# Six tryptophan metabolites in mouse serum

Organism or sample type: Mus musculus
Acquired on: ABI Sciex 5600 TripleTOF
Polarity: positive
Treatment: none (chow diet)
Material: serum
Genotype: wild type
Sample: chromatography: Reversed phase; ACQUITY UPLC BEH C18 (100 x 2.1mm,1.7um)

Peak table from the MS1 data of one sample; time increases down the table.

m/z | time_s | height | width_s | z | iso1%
98.9638 | 10 | 1.3e2 | 41 | - | -
171.9913 | 10 | 9.3e1 | 13 | - | -
125.9855 | 10 | 6.2e1 | 39 | - | -
308.0831 | 13 | 4.2e1 | 23 | - | -
116.1056 | 13 | 2.5e1 | 39 | - | -
313.8490 | 18 | 1.0e2 | 21 | - | -
115.9622 | 18 | 8.0e1 | 31 | - | -
414.2687 | 18 | 7.9e1 | 31 | - | -
157.0837 | 18 | 7.7e1 | 18 | - | -
356.2780 | 18 | 6.3e1 | 16 | - | -
218.9276 | 18 | 3.7e1 | 34 | - | -
293.8537 | 21 | 1.9e2 | 16 | - | -
286.9179 | 21 | 1.6e2 | 18 | - | -
295.8377 | 21 | 1.1e2 | 16 | - | -
276.1213 | 21 | 9.4e1 | 21 | - | -
338.8446 | 21 | 9.2e1 | 13 | - | -
296.8613 | 21 | 9.1e1 | 31 | - | -
132.9648 | 21 | 7.6e1 | 10 | - | -
107.9498 | 21 | 4.8e1 | 39 | - | -
56.9645 | 21 | 4.0e1 | 31 | - | -
178.9863 | 21 | 3.6e1 | 13 | - | -
230.8916 | 23 | 4.3e1 | 18 | - | -
453.7856 | 23 | 3.9e1 | 16 | - | -
127.9736 | 23 | 3.0e1 | 10 | - | -
68.0114 | 26 | 9.3e2 | 57 | 1 | 4
276.8961 | 26 | 6.3e1 | 36 | - | -
113.9398 | 26 | 4.6e1 | 31 | - | -
98.9839 | 26 | 4.1e1 | 16 | - | -
384.2515 | 26 | 3.9e1 | 23 | - | -
242.8863 | 26 | 3.8e1 | 16 | - | -
221.1518 | 26 | 3.6e1 | 21 | - | -
140.9909 | 29 | 5.9e1 | 21 | - | -
123.0438 | 31 | 4.8e1 | 23 | - | -
311.8776 | 31 | 4.6e1 | 16 | - | -
55.0098 | 34 | 1.4e2 | 28 | - | -
309.2024 | 34 | 8.2e1 | 36 | - | -
223.9848 | 34 | 7.1e1 | 16 | - | -
129.9336 | 34 | 5.2e1 | 34 | - | -
237.1483 | 34 | 4.7e1 | 13 | - | -
193.1194 | 34 | 3.2e1 | 18 | - | -
370.8135 | 34 | 2.6e1 | 21 | - | -
445.1160 | 36 | 4.8e1 | 23 | - | -
292.8645 | 36 | 3.0e1 | 18 | - | -
371.0987 | 39 | 1.1e2 | 36 | - | -
245.0781 | 39 | 8.0e1 | 28 | - | -
131.9688 | 39 | 7.1e1 | 21 | - | -
138.9706 | 39 | 6.3e1 | 26 | - | -
263.8636 | 39 | 5.8e1 | 13 | - | -
137.0607 | 39 | 5.2e1 | 39 | - | -
131.1170 | 39 | 4.1e1 | 21 | - | -
249.1849 | 42 | 1.7e2 | 23 | - | -
279.0922 | 42 | 1.5e2 | 23 | - | -
136.0614 | 42 | 1.1e2 | 21 | - | -
436.3402 | 42 | 4.1e1 | 16 | - | -
155.9704 | 42 | 3.5e1 | 16 | - | -
209.9436 | 44 | 7.2e1 | 39 | - | -
341.8423 | 44 | 5.6e1 | 21 | - | -
217.8585 | 44 | 5.6e1 | 44 | - | -
53.9401 | 44 | 3.8e1 | 21 | - | -
140.9606 | 49 | 1.1e2 | 13 | - | -
223.0609 | 49 | 5.7e1 | 10 | - | -
146.1645 | 52 | 5.4e2 | 10 | - | -
182.9620 | 52 | 5.2e2 | 8 | - | -
156.0757 | 62 | 3.7e2 | 16 | - | -
148.0033 | 65 | 8.4e2 | 8 | - | -
451.0282 | 67 | 8.1e2 | 10 | - | -
69.0334 | 67 | 4.9e2 | 8 | - | -
98.9836 | 70 | 5.3e2 | 28 | - | -
186.0859 | 75 | 5.7e2 | 10 | - | -
527.1567 | 75 | 5.3e2 | 8 | - | -
322.9664 | 78 | 2.5e2 | 16 | - | -
142.9389 | 78 | 2.3e2 | 18 | - | -
141.0647 | 80 | 7.3e2 | 10 | - | -
375.0502 | 80 | 6.1e2 | 13 | - | -
192.0309 | 80 | 2.6e2 | 26 | - | -
188.1019 | 83 | 3.6e2 | 10 | - | -
174.0871 | 83 | 3.2e2 | 8 | - | -
147.1106 | 83 | 1.4e2 | 26 | - | -
101.0025 | 86 | 9.5e2 | 8 | - | -
53.0130 | 86 | 5.5e2 | 16 | - | -
314.0843 | 86 | 5.1e2 | 13 | - | -
286.1385 | 88 | 1.3e3 | 10 | - | -
330.0721 | 88 | 6.2e2 | 16 | - | -
578.1097 | 88 | 6.1e2 | 18 | - | -
56.0491 | 88 | 5.9e2 | 8 | - | -
429.0201 | 88 | 5.4e2 | 16 | - | -
144.0646 | 88 | 5.2e2 | 23 | - | -
145.0485 | 88 | 5.1e2 | 10 | - | -
208.2771 | 88 | 5.0e2 | 8 | - | -
156.0762 | 88 | 2.3e2 | 18 | - | -
56.0106 | 88 | 1.1e2 | 23 | - | -
236.9960 | 91 | 8.7e2 | 21 | - | -
291.9868 | 91 | 8.5e2 | 13 | - | -
382.0172 | 91 | 6.5e2 | 13 | - | -
162.0771 | 91 | 5.0e2 | 13 | - | -
172.0396 | 91 | 4.0e2 | 16 | - | -
131.9289 | 91 | 2.7e2 | 26 | - | -
190.9620 | 91 | 2.5e2 | 18 | - | -
177.9919 | 91 | 2.5e2 | 13 | - | -
133.9266 | 91 | 8.7e1 | 34 | - | -
205.9858 | 93 | 9.1e2 | 10 | - | -
334.9692 | 93 | 5.2e2 | 23 | - | -
324.0118 | 93 | 4.9e2 | 10 | - | -
426.0062 | 93 | 4.0e2 | 21 | - | -
146.0267 | 93 | 2.3e2 | 31 | - | -
316.9820 | 93 | 2.2e2 | 10 | - | -
234.9883 | 96 | 6.3e2 | 13 | - | -
113.9625 | 96 | 3.5e2 | 23 | - | -
334.5439 | 96 | 2.9e2 | 10 | - | -
679.1025 | 96 | 2.6e2 | 10 | - | -
430.0524 | 96 | 2.1e2 | 23 | - | -
251.0635 | 96 | 1.6e2 | 10 | - | -
667.0750 | 99 | 1.1e3 | 10 | - | -
84.0437 | 99 | 1.0e3 | 13 | - | -
298.5692 | 99 | 6.7e2 | 10 | 2 | 57
657.1185 | 99 | 6.1e2 | 10 | - | -
355.0707 | 99 | 4.7e2 | 28 | - | -
330.9973 | 99 | 3.7e2 | 16 | - | -
306.1121 | 99 | 3.5e2 | 10 | - | -
335.0433 | 99 | 3.1e2 | 10 | - | -
269.5664 | 99 | 2.3e2 | 18 | - | -
325.0188 | 99 | 2.2e2 | 23 | - | -
392.2851 | 101 | 1.4e2 | 18 | - | -
291.9488 | 104 | 2.9e2 | 13 | - | -
201.9548 | 104 | 2.8e2 | 21 | - | -
240.0947 | 104 | 2.0e2 | 16 | - | -
174.9909 | 104 | 1.1e2 | 16 | - | -
119.0482 | 106 | 1.1e3 | 18 | - | -
245.0758 | 106 | 5.4e2 | 21 | - | -
515.0386 | 106 | 3.2e2 | 13 | - | -
226.0442 | 106 | 2.0e2 | 13 | - | -
229.9724 | 109 | 3.1e2 | 18 | - | -
223.1795 | 109 | 2.8e2 | 10 | - | -
186.0031 | 109 | 2.0e2 | 16 | - | -
516.0450 | 109 | 1.8e2 | 16 | - | -
96.9600 | 109 | 1.5e2 | 13 | - | -
117.9334 | 109 | 1.3e2 | 13 | - | -
332.0938 | 111 | 2.3e2 | 44 | - | -
345.0012 | 111 | 2.1e2 | 10 | - | -
137.0585 | 114 | 1.1e2 | 13 | - | -
113.0339 | 117 | 1.0e3 | 23 | - | -
137.0779 | 117 | 8.0e2 | 21 | - | -
733.1024 | 117 | 3.9e2 | 26 | - | -
262.0900 | 117 | 3.4e2 | 13 | - | -
167.0596 | 117 | 1.8e2 | 16 | - | -
334.0421 | 119 | 1.3e3 | 10 | 2 | 36
711.1229 | 119 | 1.2e3 | 10 | - | -
312.1697 | 119 | 4.3e2 | 8 | - | -
387.9378 | 119 | 4.2e2 | 8 | - | -
162.9971 | 119 | 3.8e2 | 10 | - | -
765.0437 | 119 | 3.7e2 | 13 | - | -
311.0370 | 119 | 3.2e2 | 21 | - | -
764.0354 | 119 | 3.1e2 | 28 | - | -
328.0944 | 119 | 2.9e2 | 18 | - | -
161.0952 | 119 | 1.4e2 | 31 | - | -
335.1222 | 122 | 3.4e2 | 18 | - | -
191.0429 | 122 | 2.7e2 | 13 | - | -
169.0589 | 122 | 2.3e2 | 13 | - | -
413.2659 | 122 | 1.3e2 | 21 | - | -
154.0478 | 124 | 3.8e2 | 21 | - | -
87.0439 | 127 | 1.8e2 | 10 | - | -
374.0648 | 127 | 1.4e2 | 16 | - | -
154.0831 | 130 | 1.2e3 | 16 | - | -
140.0680 | 130 | 2.3e2 | 36 | - | -
203.9719 | 132 | 2.9e2 | 13 | - | -
59.0490 | 132 | 8.4e1 | 18 | - | -
316.1355 | 135 | 9.1e2 | 13 | - | -
221.0919 | 135 | 5.4e2 | 28 | - | -
319.1142 | 135 | 1.4e2 | 16 | - | -
143.9581 | 135 | 1.4e2 | 60 | - | -
112.9554 | 137 | 6.7e2 | 41 | - | -
327.0899 | 137 | 6.3e2 | 16 | - | -
62.8664 | 137 | 1.7e2 | 10 | - | -
142.9594 | 137 | 8.9e1 | 28 | - | -
191.0808 | 140 | 8.0e2 | 13 | - | -
97.9681 | 140 | 3.6e2 | 41 | - | -
335.1255 | 140 | 2.7e2 | 18 | - | -
114.9695 | 140 | 1.1e2 | 91 | - | -
249.1843 | 140 | 8.2e1 | 36 | - | -
75.0255 | 143 | 5.6e2 | 8 | - | -
149.0197 | 143 | 2.7e2 | 10 | - | -
128.9495 | 143 | 1.6e2 | 16 | - | -
72.9370 | 143 | 1.3e2 | 31 | - | -
655.1676 | 145 | 6.1e2 | 8 | - | -
328.0874 | 145 | 4.4e2 | 8 | - | -
355.0465 | 145 | 3.1e2 | 8 | - | -
144.0649 | 145 | 2.6e2 | 10 | - | -
193.9225 | 145 | 2.5e2 | 31 | - | -
290.1352 | 145 | 1.4e2 | 21 | - | -
201.9548 | 145 | 1.0e2 | 10 | - | -
309.2038 | 145 | 9.7e1 | 49 | - | -
127.0388 | 145 | 9.5e1 | 39 | - | -
233.9810 | 145 | 8.8e1 | 10 | - | -
141.0532 | 148 | 3.3e2 | 10 | - | -
113.0586 | 148 | 2.9e2 | 10 | - | -
122.0957 | 150 | 4.9e2 | 8 | - | -
396.0915 | 150 | 1.5e2 | 13 | - | -
249.1437 | 150 | 1.3e2 | 8 | - | -
367.1496 | 153 | 7.8e2 | 18 | - | -
340.1594 | 153 | 6.7e2 | 10 | - | -
130.9656 | 153 | 6.1e2 | 41 | - | -
211.0574 | 153 | 2.3e2 | 18 | - | -
230.1395 | 153 | 2.2e2 | 13 | - | -
190.9331 | 153 | 8.9e1 | 28 | - | -
153.0544 | 153 | 8.5e1 | 18 | - | -
302.1704 | 156 | 4.0e2 | 8 | - | -
234.9479 | 156 | 1.3e2 | 21 | - | -
267.1318 | 156 | 1.2e2 | 10 | - | -
162.1113 | 156 | 8.0e1 | 21 | - | -
71.9286 | 156 | 7.2e1 | 73 | - | -
182.9878 | 156 | 6.4e1 | 10 | - | -
110.9596 | 156 | 5.0e1 | 26 | - | -
110.0078 | 156 | 3.5e1 | 16 | - | -
372.0966 | 158 | 3.6e2 | 8 | - | -
234.9460 | 158 | 1.7e2 | 65 | - | -
236.9418 | 158 | 1.5e2 | 39 | - | -
354.1288 | 158 | 1.3e2 | 10 | - | -
363.0346 | 158 | 1.0e2 | 23 | - | -
413.2630 | 158 | 9.0e1 | 23 | - | -
183.0634 | 158 | 7.2e1 | 18 | - | -
202.9499 | 158 | 7.0e1 | 26 | - | -
310.8480 | 158 | 5.6e1 | 23 | - | -
63.9968 | 158 | 4.8e1 | 21 | - | -
99.9678 | 158 | 4.6e1 | 34 | - | -
213.0883 | 158 | 3.6e1 | 16 | - | -
378.1331 | 161 | 1.1e3 | 10 | - | -
185.0803 | 161 | 3.6e2 | 10 | - | -
136.0743 | 161 | 2.7e2 | 13 | - | -
231.0753 | 161 | 1.3e2 | 10 | - | -
358.1974 | 161 | 7.4e1 | 28 | - | -
121.0640 | 161 | 7.2e1 | 18 | - | -
270.8889 | 161 | 7.2e1 | 13 | - | -
177.9478 | 161 | 6.8e1 | 31 | - | -
310.1114 | 161 | 6.0e1 | 18 | - | -
385.8270 | 161 | 5.3e1 | 18 | - | -
274.0898 | 161 | 4.4e1 | 18 | - | -
147.1119 | 161 | 3.3e1 | 18 | - | -
141.9579 | 163 | 1.1e3 | 54 | - | -
392.2872 | 163 | 9.5e1 | 26 | - | -
195.9123 | 163 | 9.4e1 | 21 | - | -
306.8505 | 163 | 8.6e1 | 13 | - | -
313.8704 | 163 | 8.4e1 | 28 | - | -
262.8898 | 163 | 8.0e1 | 23 | - | -
130.0862 | 163 | 6.8e1 | 28 | - | -
56.9418 | 163 | 4.9e1 | 31 | - | -
184.9859 | 163 | 4.8e1 | 23 | - | -
445.1195 | 163 | 4.1e1 | 21 | - | -
127.0723 | 166 | 5.1e2 | 8 | - | -
212.0891 | 166 | 1.1e2 | 16 | - | -
60.0440 | 166 | 5.3e1 | 21 | - | -
145.9303 | 168 | 4.2e1 | 23 | - | -
91.0538 | 174 | 2.5e2 | 10 | - | -
145.9285 | 174 | 6.0e1 | 21 | - | -
373.1600 | 176 | 4.0e2 | 16 | - | -
136.0607 | 176 | 2.7e2 | 16 | - | -
68.9931 | 176 | 2.5e2 | 10 | - | -
193.9193 | 176 | 2.0e2 | 36 | - | -
309.1992 | 176 | 1.7e2 | 26 | - | -
53.8425 | 176 | 1.5e2 | 13 | - | -
159.1141 | 176 | 1.5e2 | 13 | - | -
169.0942 | 176 | 1.4e2 | 8 | - | -
55.9339 | 176 | 1.3e2 | 52 | - | -
110.0599 | 176 | 1.0e2 | 36 | - | -
84.0447 | 176 | 9.0e1 | 10 | - | -
115.9627 | 176 | 7.9e1 | 60 | - | -
56.1553 | 176 | 5.5e1 | 23 | - | -
100.0743 | 181 | 1.6e2 | 13 | - | -
210.9234 | 181 | 1.4e2 | 65 | - | -
164.9188 | 184 | 2.9e2 | 18 | - | -
413.2637 | 184 | 1.7e2 | 18 | - | -
239.0908 | 184 | 1.4e2 | 26 | - | -
128.0740 | 184 | 1.4e2 | 23 | - | -
249.1840 | 184 | 1.1e2 | 80 | - | -
284.8694 | 184 | 8.4e1 | 34 | - | -
195.1004 | 184 | 6.9e1 | 41 | - | -
53.0129 | 187 | 3.9e2 | 10 | - | -
308.0905 | 187 | 3.3e2 | 16 | - | -
413.2694 | 187 | 1.2e2 | 28 | - | -
297.1430 | 189 | 5.1e2 | 16 | - | -
283.1260 | 189 | 1.7e2 | 21 | - | -
497.0973 | 189 | 1.7e2 | 16 | - | -
163.0744 | 189 | 1.3e2 | 34 | - | -
185.0799 | 192 | 9.1e2 | 16 | - | -
359.1906 | 192 | 6.0e2 | 8 | - | -
257.1003 | 192 | 3.2e2 | 10 | - | -
121.0642 | 192 | 2.7e2 | 8 | - | -
167.0692 | 192 | 2.4e2 | 36 | - | -
223.0570 | 192 | 6.5e1 | 21 | - | -
336.1273 | 194 | 2.0e2 | 18 | - | -
374.1429 | 194 | 2.0e2 | 13 | - | -
110.9603 | 194 | 4.8e1 | 21 | - | -
114.0901 | 197 | 3.2e2 | 10 | - | -
102.0908 | 197 | 2.3e2 | 10 | - | -
137.0593 | 200 | 1.2e3 | 10 | - | -
155.0698 | 200 | 1.1e3 | 10 | 1 | 12
173.0796 | 200 | 3.4e2 | 16 | - | -
55.0070 | 200 | 1.5e2 | 31 | - | -
195.9123 | 200 | 9.1e1 | 21 | - | -
187.0925 | 202 | 1.1e3 | 8 | - | -
122.0953 | 202 | 1.4e2 | 13 | - | -
384.3108 | 202 | 1.4e2 | 16 | - | -
191.9347 | 202 | 6.6e1 | 21 | - | -
59.0495 | 202 | 5.5e1 | 23 | - | -
83.9970 | 202 | 4.6e1 | 10 | - | -
255.0568 | 205 | 1.2e2 | 31 | - | -
221.0916 | 207 | 1.1e3 | 8 | - | -
165.0539 | 207 | 4.9e2 | 10 | - | -
199.0938 | 207 | 3.6e2 | 13 | - | -
199.0568 | 207 | 2.5e2 | 16 | - | -
139.0737 | 207 | 2.2e2 | 21 | - | -
203.0903 | 207 | 1.8e2 | 21 | - | -
145.9293 | 207 | 5.4e1 | 23 | - | -
197.0778 | 210 | 4.8e2 | 8 | - | -
111.0438 | 210 | 3.7e2 | 18 | - | -
358.1987 | 210 | 3.1e2 | 10 | - | -
217.9861 | 210 | 3.0e2 | 10 | - | -
129.0543 | 210 | 2.8e2 | 10 | - | -
133.9255 | 210 | 2.4e2 | 13 | - | -
159.9632 | 210 | 2.1e2 | 10 | - | -
142.9383 | 210 | 2.0e2 | 21 | - | -
392.2882 | 210 | 1.7e2 | 13 | - | -
270.8876 | 210 | 6.0e1 | 13 | - | -
117.0568 | 215 | 9.2e2 | 8 | - | -
373.1164 | 215 | 4.9e2 | 10 | - | -
161.0956 | 215 | 1.1e2 | 96 | - | -
157.0815 | 218 | 4.2e2 | 13 | - | -
279.0938 | 218 | 1.9e2 | 26 | - | -
145.9519 | 218 | 1.1e2 | 23 | - | -
139.9621 | 218 | 5.5e1 | 54 | - | -
56.9418 | 218 | 4.2e1 | 18 | - | -
136.9194 | 220 | 4.6e2 | 26 | - | -
194.1166 | 220 | 4.3e2 | 10 | - | -
186.9555 | 220 | 3.0e2 | 18 | - | -
55.0116 | 220 | 2.4e2 | 13 | - | -
185.1152 | 220 | 2.4e2 | 21 | - | -
113.1065 | 220 | 1.9e2 | 88 | - | -
81.9361 | 220 | 1.6e2 | 18 | - | -
72.9363 | 220 | 1.5e2 | 65 | - | -
128.9699 | 220 | 1.5e2 | 18 | - | -
56.1548 | 220 | 1.5e2 | 13 | - | -
371.3139 | 220 | 8.5e1 | 41 | - | -
313.1422 | 223 | 2.0e2 | 41 | - | -
130.0520 | 223 | 7.2e1 | 16 | - | -
182.9613 | 223 | 6.3e1 | 34 | - | -
210.9236 | 225 | 8.4e1 | 57 | - | -
276.9751 | 228 | 1.7e2 | 18 | - | -
127.0390 | 228 | 8.7e1 | 39 | - | -
146.0596 | 231 | 4.0e2 | 13 | - | -
195.1013 | 231 | 3.1e2 | 16 | - | -
166.0859 | 231 | 2.9e2 | 13 | - | -
361.2336 | 231 | 1.4e2 | 16 | - | -
129.0523 | 231 | 9.7e1 | 10 | - | -
215.0163 | 231 | 8.9e1 | 18 | - | -
255.0590 | 231 | 8.5e1 | 16 | - | -
208.9426 | 233 | 2.6e2 | 21 | - | -
358.1995 | 233 | 1.9e2 | 31 | - | -
639.3821 | 233 | 1.6e2 | 16 | - | -
309.2027 | 233 | 1.5e2 | 26 | - | -
177.9475 | 233 | 1.5e2 | 44 | - | -
445.1372 | 233 | 1.4e2 | 10 | - | -
177.0534 | 233 | 1.4e2 | 23 | - | -
136.0734 | 233 | 1.3e2 | 16 | - | -
142.9374 | 233 | 1.1e2 | 101 | - | -
115.9629 | 233 | 9.6e1 | 44 | - | -
184.9853 | 233 | 7.2e1 | 16 | - | -
131.9673 | 233 | 6.8e1 | 44 | - | -
159.1107 | 233 | 6.7e1 | 18 | - | -
80.0481 | 233 | 6.2e1 | 16 | - | -
271.1148 | 236 | 1.0e3 | 13 | - | -
207.0611 | 236 | 2.7e2 | 10 | - | -
177.0901 | 236 | 2.6e2 | 10 | - | -
181.0844 | 236 | 1.7e2 | 18 | - | -
122.0960 | 236 | 9.0e1 | 23 | - | -
110.9589 | 236 | 5.3e1 | 13 | - | -
202.9507 | 236 | 3.6e1 | 18 | - | -
199.0953 | 238 | 7.9e2 | 16 | 1 | 13
284.2054 | 238 | 6.7e2 | 10 | - | -
197.1276 | 238 | 5.5e2 | 13 | - | -
275.1092 | 238 | 4.7e2 | 16 | - | -
163.0739 | 238 | 2.0e2 | 13 | - | -
185.0800 | 238 | 1.5e2 | 18 | - | -
135.0797 | 238 | 1.4e2 | 16 | - | -
236.9412 | 238 | 1.4e2 | 60 | - | -
153.0531 | 238 | 1.1e2 | 13 | - | -
234.9460 | 238 | 1.1e2 | 67 | - | -
355.1081 | 238 | 8.0e1 | 21 | - | -
172.9566 | 238 | 4.9e1 | 18 | - | -
55.0080 | 241 | 1.7e2 | 23 | - | -
307.5842 | 241 | 7.7e1 | 23 | - | -
99.9676 | 241 | 2.9e1 | 26 | - | -
225.0726 | 244 | 5.5e2 | 13 | - | -
416.2131 | 244 | 2.1e2 | 10 | - | -
157.0840 | 244 | 1.9e2 | 21 | - | -
121.0638 | 244 | 9.0e1 | 23 | - | -
190.0492 | 246 | 5.2e2 | 8 | - | -
382.1483 | 246 | 2.0e2 | 13 | - | -
139.0748 | 246 | 1.8e2 | 18 | - | -
114.9698 | 246 | 7.2e1 | 67 | - | -
245.0987 | 249 | 3.4e2 | 10 | - | -
144.0648 | 249 | 1.7e2 | 10 | - | -
